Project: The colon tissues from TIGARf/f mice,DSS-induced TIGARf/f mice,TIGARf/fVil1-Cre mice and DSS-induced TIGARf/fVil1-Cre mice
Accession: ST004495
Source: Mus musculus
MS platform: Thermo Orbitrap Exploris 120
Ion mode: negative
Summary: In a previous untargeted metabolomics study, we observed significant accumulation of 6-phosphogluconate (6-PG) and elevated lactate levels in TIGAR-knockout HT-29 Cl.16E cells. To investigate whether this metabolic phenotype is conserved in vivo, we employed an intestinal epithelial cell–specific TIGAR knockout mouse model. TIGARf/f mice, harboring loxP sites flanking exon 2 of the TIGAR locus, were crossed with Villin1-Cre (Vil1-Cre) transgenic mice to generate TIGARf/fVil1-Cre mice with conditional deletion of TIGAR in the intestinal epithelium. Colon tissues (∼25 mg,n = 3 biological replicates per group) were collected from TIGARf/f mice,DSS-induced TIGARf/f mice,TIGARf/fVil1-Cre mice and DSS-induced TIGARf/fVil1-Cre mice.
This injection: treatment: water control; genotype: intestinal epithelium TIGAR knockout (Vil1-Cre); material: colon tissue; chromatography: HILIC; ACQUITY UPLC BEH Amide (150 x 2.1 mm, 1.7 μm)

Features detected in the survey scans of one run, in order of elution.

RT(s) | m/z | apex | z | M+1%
3 | 117.9287 | 6.2e5 | - | -
4 | 73.0295 | 3.1e5 | - | -
6 | 117.9287 | 6.6e5 | - | -
9 | 117.9287 | 6.1e5 | - | -
11 | 119.9470 | 3.6e5 | - | -
12 | 117.9287 | 6.2e5 | - | -
13 | 119.9470 | 3.5e5 | - | -
13 | 117.9287 | 6.2e5 | - | -
14 | 117.9287 | 6.4e5 | - | -
16 | 119.9470 | 3.3e5 | - | -
17 | 117.9287 | 6.2e5 | - | -
20 | 117.9287 | 6.2e5 | - | -
22 | 117.9287 | 6.3e5 | - | -
22 | 119.0170 | 4.3e5 | - | -
25 | 119.9470 | 3.6e5 | - | -
27 | 117.9287 | 6.1e5 | - | -
27 | 119.9470 | 3.2e5 | - | -
30 | 119.9470 | 3.4e5 | - | -
32 | 119.9470 | 3.4e5 | - | -
33 | 117.9287 | 6.0e5 | - | -
34 | 117.9287 | 6.0e5 | - | -
35 | 119.0170 | 4.2e5 | 1 | 10
38 | 181.9963 | 1.7e5 | - | -
39 | 321.0280 | 2.4e5 | 1 | 18
40 | 371.0042 | 2.4e5 | - | -
40 | 266.0221 | 2.3e5 | - | -
42 | 305.0332 | 5.0e5 | 1 | 14
42 | 210.0057 | 6.5e5 | 1 | 12
42 | 320.0440 | 5.1e5 | 1 | 18
42 | 194.0108 | 4.4e5 | - | -
42 | 387.1556 | 1.9e5 | - | -
42 | 117.9287 | 6.8e5 | - | -
42 | 384.1818 | 2.2e5 | - | -
42 | 145.9996 | 3.3e5 | - | -
42 | 142.0047 | 3.0e5 | - | -
42 | 218.0117 | 1.5e5 | - | -
42 | 385.1665 | 1.5e5 | - | -
43 | 169.0156 | 3.8e5 | - | -
43 | 169.9996 | 3.4e5 | - | -
43 | 118.0047 | 2.0e5 | - | -
43 | 165.0201 | 1.7e5 | - | -
43 | 181.0288 | 1.4e5 | - | -
43 | 179.0237 | 4.8e5 | - | -
43 | 157.9996 | 2.7e5 | - | -
43 | 209.0236 | 1.9e5 | - | -
44 | 90.0098 | 1.8e5 | - | -
44 | 181.0155 | 1.6e5 | - | -
44 | 527.2107 | 7.9e5 | 1 | 32
44 | 383.0100 | 3.6e5 | 1 | 15
44 | 340.0040 | 2.2e5 | - | -
44 | 148.9993 | 9.7e5 | 1 | 6
44 | 489.2593 | 6.2e5 | 1 | 28
44 | 393.1372 | 6.0e5 | 1 | 24
44 | 98.9491 | 2.6e5 | - | -
44 | 187.0261 | 1.6e5 | - | -
45 | 105.9895 | 2.0e5 | - | -
45 | 79.9573 | 9.5e5 | - | -
45 | 210.9944 | 3.9e5 | - | -
45 | 231.9921 | 1.9e5 | - | -
45 | 239.0674 | 1.7e5 | - | -
46 | 306.0441 | 1.6e5 | - | -
46 | 94.0047 | 1.4e5 | - | -
46 | 285.1166 | 2.2e5 | - | -
46 | 479.3544 | 2.2e5 | 1 | 34
46 | 217.9765 | 1.8e5 | - | -
46 | 509.3304 | 1.4e5 | - | -
47 | 117.9287 | 6.2e5 | - | -
47 | 341.1786 | 2.5e5 | 1 | 19
47 | 465.3403 | 2.3e5 | 1 | 32
47 | 348.0380 | 1.6e5 | - | -
47 | 267.0635 | 1.3e5 | - | -
47 | 489.2774 | 9.4e5 | 1 | 33
47 | 351.0379 | 2.4e5 | - | -
47 | 451.3239 | 1.3e5 | - | -
47 | 185.0104 | 2.2e5 | - | -
48 | 226.0370 | 1.7e5 | - | -
48 | 339.0172 | 1.4e5 | - | -
48 | 115.9812 | 8.5e5 | - | -
48 | 204.9812 | 3.7e5 | - | -
48 | 93.0094 | 3.0e5 | - | -
48 | 183.0128 | 2.2e5 | - | -
48 | 201.9816 | 2.1e5 | - | -
48 | 234.9836 | 4.5e5 | - | -
48 | 232.9873 | 1.9e5 | - | -
48 | 236.9801 | 1.7e5 | - | -
48 | 439.2855 | 1.7e5 | 1 | 34
49 | 282.1348 | 2.1e5 | - | -
49 | 257.0853 | 1.6e5 | - | -
49 | 152.9764 | 1.5e5 | - | -
49 | 109.0295 | 6.7e5 | - | -
49 | 200.9863 | 3.5e5 | - | -
49 | 229.0540 | 2.7e5 | - | -
49 | 211.0361 | 1.4e5 | - | -
49 | 275.0053 | 2.3e5 | - | -
49 | 416.1535 | 1.7e5 | - | -
49 | 493.3716 | 1.7e5 | - | -
50 | 479.3547 | 2.6e5 | 1 | 30
50 | 230.9968 | 5.2e5 | - | -
50 | 119.9470 | 3.5e5 | - | -
50 | 215.0020 | 3.0e5 | - | -
50 | 465.3403 | 3.0e5 | 1 | 35
50 | 351.0175 | 1.5e5 | - | -
50 | 462.2047 | 1.5e5 | - | -
50 | 151.0401 | 1.5e5 | - | -
50 | 244.9971 | 1.4e5 | - | -
50 | 349.0018 | 6.3e5 | 1 | 18
50 | 199.0070 | 4.6e5 | - | -
50 | 335.0596 | 2.9e5 | - | -
50 | 451.3238 | 1.9e5 | - | -
50 | 184.9842 | 1.9e5 | - | -
50 | 122.0248 | 1.7e5 | - | -
50 | 408.0025 | 1.5e5 | - | -
50 | 295.8385 | 3.1e5 | - | -
50 | 534.2622 | 2.6e5 | - | -
50 | 230.0129 | 2.0e5 | - | -
50 | 349.2413 | 1.5e5 | - | -
50 | 297.8366 | 1.4e5 | - | -
50 | 293.8407 | 1.4e5 | - | -
51 | 197.0204 | 4.7e5 | - | -
51 | 503.2293 | 2.4e5 | - | -
51 | 259.0282 | 1.3e5 | - | -
51 | 377.0695 | 9.4e5 | 1 | 22
51 | 661.4391 | 7.9e5 | 1 | 44
51 | 355.1909 | 5.3e5 | 1 | 24
51 | 245.0125 | 4.5e5 | - | -
51 | 232.9874 | 2.0e5 | - | -
51 | 403.2129 | 1.6e5 | - | -
51 | 118.9809 | 1.5e5 | - | -
51 | 365.2361 | 2.6e5 | - | -
51 | 307.1948 | 1.7e5 | - | -
52 | 365.0330 | 1.8e5 | - | -
52 | 335.0231 | 1.6e5 | - | -
52 | 378.1561 | 7.3e5 | - | -
52 | 366.0282 | 4.3e5 | - | -
52 | 457.1845 | 2.6e5 | - | -
52 | 419.2082 | 1.9e5 | - | -
52 | 257.9690 | 2.7e5 | - | -
52 | 137.9668 | 2.3e5 | - | -
52 | 79.9575 | 1.8e5 | - | -
52 | 279.1635 | 1.1e6 | - | -
52 | 323.1899 | 5.0e5 | - | -
52 | 281.0125 | 3.2e5 | - | -
52 | 173.9906 | 1.4e5 | - | -
53 | 93.0345 | 1.0e6 | - | -
53 | 637.2882 | 6.1e5 | - | -
53 | 391.1766 | 5.6e5 | - | -
53 | 571.2592 | 3.2e5 | - | -
53 | 458.2570 | 2.2e5 | - | -
53 | 573.2075 | 2.2e5 | - | -
53 | 118.3219 | 1.8e5 | - | -
53 | 409.2624 | 1.5e5 | - | -
53 | 643.2375 | 1.3e5 | - | -
53 | 558.2600 | 7.5e5 | 1 | 32
53 | 629.3105 | 7.1e5 | 1 | 34
53 | 429.1533 | 3.9e5 | - | -
53 | 479.3201 | 3.7e5 | - | -
53 | 553.2847 | 3.3e5 | - | -
53 | 563.2808 | 2.8e5 | - | -
53 | 753.4414 | 2.7e5 | - | -
53 | 96.9605 | 2.4e5 | - | -
53 | 323.1066 | 2.3e5 | - | -
53 | 457.2514 | 2.3e5 | - | -
53 | 394.1510 | 2.1e5 | - | -
53 | 363.1243 | 1.9e5 | - | -
53 | 918.1899 | 1.8e5 | - | -
53 | 96.9585 | 1.7e5 | - | -
53 | 79.9562 | 1.6e5 | - | -
53 | 477.3040 | 7.6e5 | - | -
53 | 550.2819 | 7.1e5 | - | -
53 | 854.1773 | 2.7e5 | - | -
53 | 641.0906 | 2.7e5 | - | -
53 | 937.5814 | 2.7e5 | 1 | 75
53 | 851.2024 | 2.6e5 | - | -
53 | 366.0986 | 1.8e5 | - | -
53 | 269.2121 | 1.4e5 | - | -
54 | 363.0174 | 1.0e6 | - | -
54 | 915.5978 | 8.5e5 | 1 | 58
54 | 333.0074 | 6.4e5 | - | -
54 | 224.0215 | 5.8e5 | - | -
54 | 787.1906 | 4.9e5 | - | -
54 | 790.1652 | 4.5e5 | - | -
54 | 726.1524 | 4.1e5 | - | -
54 | 285.1344 | 2.9e5 | - | -
54 | 645.2854 | 1.9e5 | - | -
54 | 723.1781 | 5.8e5 | - | -
54 | 461.2729 | 3.8e5 | - | -
54 | 548.2669 | 2.4e5 | - | -
54 | 165.0408 | 1.0e6 | - | -
54 | 659.1658 | 7.2e5 | 1 | 29
54 | 646.3472 | 6.4e5 | 1 | 38
54 | 367.2155 | 6.1e5 | - | -
54 | 346.1766 | 4.8e5 | - | -
54 | 662.1404 | 4.2e5 | - | -
54 | 149.0096 | 3.4e5 | - | -
54 | 677.4026 | 3.2e5 | - | -
54 | 178.8804 | 2.6e5 | - | -
54 | 611.1482 | 2.6e5 | - | -
54 | 595.1537 | 1.0e6 | 1 | 24
54 | 580.3391 | 6.9e5 | - | -
54 | 313.0786 | 6.5e5 | 1 | 26
54 | 435.2029 | 6.3e5 | - | -
54 | 598.1283 | 4.7e5 | - | -
54 | 546.9467 | 4.6e5 | - | -
54 | 544.9492 | 4.4e5 | - | -
54 | 510.9882 | 4.2e5 | - | -
54 | 512.9856 | 4.1e5 | - | -
54 | 563.9372 | 4.1e5 | - | -
54 | 450.9670 | 4.0e5 | - | -
54 | 484.9283 | 3.9e5 | - | -
54 | 515.9600 | 3.5e5 | - | -
54 | 560.9629 | 3.5e5 | - | -
54 | 561.9402 | 3.4e5 | - | -
54 | 554.3370 | 3.4e5 | - | -
54 | 597.8982 | 3.3e5 | - | -
54 | 488.9222 | 3.2e5 | - | -
54 | 678.2959 | 3.1e5 | - | -
54 | 477.0272 | 2.9e5 | - | -
54 | 595.9011 | 2.7e5 | - | -
54 | 565.9336 | 2.7e5 | - | -
54 | 508.8674 | 2.6e5 | - | -
54 | 452.9640 | 2.6e5 | - | -
54 | 558.9651 | 2.6e5 | - | -
54 | 698.2866 | 2.6e5 | - | -
54 | 548.9449 | 2.5e5 | - | -
54 | 529.9757 | 2.2e5 | - | -
54 | 508.9915 | 2.2e5 | - | -
54 | 527.3176 | 1.9e5 | - | -
54 | 582.9050 | 1.7e5 | - | -
54 | 564.8951 | 1.6e5 | - | -
54 | 464.9836 | 1.5e5 | - | -
55 | 407.2951 | 1.1e6 | 1 | 33
55 | 183.0047 | 1.1e6 | - | -
55 | 531.1410 | 1.0e6 | - | -
55 | 424.9329 | 9.8e5 | - | -
55 | 458.8939 | 9.5e5 | - | -
55 | 456.8969 | 8.4e5 | - | -
55 | 482.9570 | 8.1e5 | - | -
55 | 496.9725 | 8.0e5 | - | -
55 | 475.3094 | 8.0e5 | 1 | 31
55 | 535.9056 | 7.7e5 | - | -
55 | 472.9096 | 7.5e5 | - | -
55 | 436.9513 | 7.4e5 | - | -
55 | 498.9697 | 7.4e5 | - | -
55 | 484.9540 | 6.9e5 | - | -
55 | 463.0114 | 6.8e5 | - | -
55 | 438.9483 | 6.6e5 | - | -
55 | 533.9085 | 6.4e5 | - | -
55 | 521.8899 | 6.4e5 | - | -
55 | 460.8906 | 6.0e5 | - | -
55 | 530.9339 | 5.9e5 | - | -
55 | 532.9308 | 5.8e5 | - | -
55 | 470.9133 | 5.6e5 | - | -
55 | 499.9472 | 5.4e5 | - | -
55 | 501.9440 | 5.1e5 | - | -
55 | 518.9145 | 5.0e5 | - | -
55 | 549.9210 | 4.9e5 | - | -
55 | 426.9298 | 4.8e5 | - | -
55 | 547.9244 | 4.7e5 | - | -
55 | 465.0087 | 4.7e5 | - | -
55 | 440.9462 | 4.6e5 | - | -
55 | 420.9383 | 4.5e5 | - | -
55 | 537.9028 | 4.4e5 | - | -
55 | 474.9064 | 4.3e5 | - | -
55 | 569.8662 | 4.0e5 | - | -
55 | 506.8707 | 3.8e5 | - | -
55 | 448.9957 | 3.7e5 | - | -
55 | 492.8546 | 3.7e5 | - | -
55 | 534.9280 | 3.7e5 | - | -
55 | 500.9670 | 3.7e5 | - | -
55 | 513.9631 | 3.6e5 | - | -
55 | 516.9174 | 3.6e5 | - | -
55 | 494.9756 | 3.6e5 | - | -
55 | 388.9746 | 3.5e5 | - | -
55 | 486.9258 | 3.5e5 | - | -
55 | 225.0251 | 3.4e5 | - | -
55 | 480.9602 | 3.4e5 | - | -
55 | 504.8735 | 3.4e5 | - | -
55 | 486.9499 | 3.3e5 | - | -
55 | 551.9180 | 3.3e5 | - | -
55 | 583.8825 | 3.3e5 | - | -
55 | 454.8998 | 3.3e5 | - | -
55 | 434.9541 | 3.2e5 | - | -
55 | 461.0145 | 2.8e5 | - | -
55 | 567.8695 | 2.6e5 | - | -
55 | 404.9870 | 2.5e5 | - | -
55 | 462.8879 | 2.4e5 | - | -
55 | 497.9501 | 2.3e5 | - | -
55 | 446.9991 | 2.3e5 | - | -
55 | 571.8630 | 2.1e5 | - | -
55 | 561.2576 | 1.8e5 | - | -
55 | 511.9661 | 1.3e5 | - | -
55 | 408.9201 | 1.0e6 | - | -
55 | 410.9170 | 9.8e5 | - | -
55 | 422.9354 | 8.8e5 | - | -
55 | 203.0019 | 6.8e5 | - | -
55 | 395.2437 | 6.7e5 | 1 | 29
55 | 444.8781 | 6.2e5 | - | -
55 | 442.8810 | 6.0e5 | - | -
55 | 485.9314 | 5.2e5 | - | -
55 | 233.1034 | 5.2e5 | - | -
55 | 468.9413 | 4.7e5 | - | -
55 | 473.9130 | 4.6e5 | - | -
55 | 519.8925 | 4.5e5 | - | -
55 | 487.9286 | 4.5e5 | - | -
55 | 224.0279 | 4.5e5 | - | -
55 | 412.9140 | 4.3e5 | - | -
55 | 446.8753 | 4.2e5 | - | -
55 | 434.9803 | 4.1e5 | - | -
55 | 761.4130 | 4.0e5 | - | -
55 | 406.9228 | 3.8e5 | - | -
55 | 467.1283 | 3.8e5 | - | -
55 | 523.8864 | 3.5e5 | - | -
55 | 507.8736 | 3.4e5 | - | -
55 | 719.3139 | 3.4e5 | 1 | 56
55 | 471.9158 | 3.3e5 | - | -
55 | 376.9559 | 3.3e5 | - | -
55 | 360.9435 | 3.3e5 | - | -
55 | 361.1865 | 3.2e5 | - | -
55 | 430.8626 | 3.2e5 | - | -
55 | 489.9260 | 3.1e5 | - | -
55 | 505.8768 | 2.5e5 | - | -
55 | 456.9219 | 2.3e5 | - | -
55 | 240.0590 | 2.3e5 | - | -
55 | 466.9443 | 2.1e5 | - | -
55 | 307.1226 | 2.1e5 | - | -
55 | 94.9905 | 2.1e5 | - | -
55 | 555.8506 | 2.0e5 | - | -
55 | 459.2780 | 8.7e5 | - | -
55 | 159.0852 | 8.6e5 | - | -
55 | 577.2334 | 8.1e5 | 1 | 54
55 | 407.2475 | 6.9e5 | - | -
55 | 705.3167 | 6.3e5 | - | -
55 | 159.0818 | 5.4e5 | - | -
55 | 394.9041 | 5.1e5 | - | -
55 | 706.3209 | 4.7e5 | - | -
55 | 396.9016 | 4.6e5 | - | -
55 | 561.2870 | 4.6e5 | - | -
55 | 777.4077 | 3.4e5 | - | -
55 | 507.3148 | 1.4e5 | - | -
56 | 431.2465 | 7.7e5 | - | -
56 | 179.1077 | 6.3e5 | - | -
56 | 708.2900 | 5.5e5 | - | -
56 | 154.0145 | 5.1e5 | - | -
56 | 787.3766 | 4.7e5 | - | -
56 | 459.2301 | 4.4e5 | - | -
56 | 93.0207 | 3.1e5 | - | -
56 | 338.2249 | 2.0e5 | - | -
56 | 325.2176 | 1.1e6 | - | -
56 | 163.1089 | 7.4e5 | - | -
56 | 162.9824 | 6.3e5 | - | -
56 | 120.0316 | 5.3e5 | - | -
56 | 449.2026 | 5.1e5 | - | -
56 | 567.2849 | 4.8e5 | - | -
56 | 543.1715 | 3.9e5 | - | -
56 | 483.2185 | 8.9e5 | - | -
56 | 110.8131 | 7.2e5 | - | -
56 | 393.2491 | 7.0e5 | - | -
56 | 777.4830 | 6.6e5 | - | -
56 | 98.6121 | 5.8e5 | - | -
56 | 411.2421 | 5.1e5 | - | -
56 | 465.2294 | 5.1e5 | - | -
56 | 209.0853 | 4.2e5 | - | -
56 | 623.2252 | 3.9e5 | - | -
56 | 424.2101 | 3.7e5 | - | -
56 | 929.4578 | 1.0e6 | 1 | 64
56 | 168.0315 | 9.9e5 | - | -
56 | 119.9939 | 9.4e5 | - | -
56 | 84.0091 | 4.2e5 | - | -
56 | 560.1876 | 3.8e5 | - | -
56 | 389.2001 | 2.9e5 | - | -
56 | 269.1394 | 2.9e5 | - | -
56 | 171.1026 | 2.8e5 | - | -
57 | 546.2194 | 3.9e5 | - | -
57 | 401.2001 | 3.9e5 | - | -
57 | 834.5065 | 2.7e5 | - | -
57 | 297.1859 | 7.6e5 | - | -
57 | 219.1753 | 6.4e5 | - | -
57 | 646.3471 | 3.6e5 | - | -
57 | 281.1580 | 1.0e6 | - | -
57 | 297.0472 | 9.2e5 | - | -
57 | 519.2447 | 9.2e5 | 1 | 46
57 | 495.1729 | 8.6e5 | - | -
57 | 283.1704 | 7.5e5 | - | -
57 | 373.0444 | 6.2e5 | - | -
57 | 279.1271 | 5.5e5 | - | -
57 | 669.2775 | 4.3e5 | - | -
57 | 467.3487 | 3.7e5 | - | -
57 | 653.4068 | 3.2e5 | - | -
57 | 232.9246 | 2.6e5 | - | -
57 | 227.2017 | 2.1e5 | - | -
58 | 277.1660 | 7.4e5 | - | -
58 | 255.0207 | 6.7e5 | - | -
58 | 827.1831 | 5.8e5 | - | -
58 | 353.2135 | 5.0e5 | - | -
58 | 495.2785 | 4.8e5 | - | -
58 | 790.5367 | 4.6e5 | - | -
58 | 475.2611 | 4.0e5 | - | -
58 | 124.9993 | 3.9e5 | - | -
58 | 699.2820 | 3.9e5 | - | -
58 | 784.4912 | 3.6e5 | - | -
